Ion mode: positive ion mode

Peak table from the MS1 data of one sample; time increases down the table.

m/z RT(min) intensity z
594.309 2.67 4.1e3 -
398.734 2.67 3.4e3 2
742.129 2.67 3.4e3 2
742.381 2.67 3.0e3 -
540.287 2.68 7.0e3 -
169.045 2.68 6.9e3 -
529.298 2.68 1.2e4 3
397.478 2.68 1.1e4 -
647.946 2.68 9.2e3 -
540.121 2.68 7.2e3 3
648.341 2.68 6.3e3 -
647.742 2.68 6.3e3 1
578.060 2.68 4.5e3 -
672.850 2.68 4.3e3 2
539.954 2.68 4.1e3 2
274.965 2.68 3.7e3 -
809.675 2.68 3.6e3 2
639.875 2.68 3.6e3 2
572.976 2.68 3.2e3 -
648.543 2.68 3.2e3 -
706.087 2.68 3.0e3 -
462.651 2.68 2.5e3 -
397.227 2.69 1.5e4 2
647.940 2.69 9.3e3 -
648.145 2.69 7.9e3 -
704.338 2.69 4.4e3 2
496.515 2.69 4.1e3 -
336.193 2.69 3.8e3 -
577.807 2.69 3.8e3 2
809.925 2.69 3.5e3 -
530.308 2.69 2.9e3 -
422.743 2.69 2.7e3 -
215.125 2.69 1.4e4 -
272.183 2.69 1.1e4 -
325.147 2.69 6.1e3 2
814.917 2.69 5.4e3 2
417.451 2.69 4.6e3 2
325.400 2.69 4.2e3 -
417.704 2.69 4.2e3 -
556.265 2.69 4.1e3 3
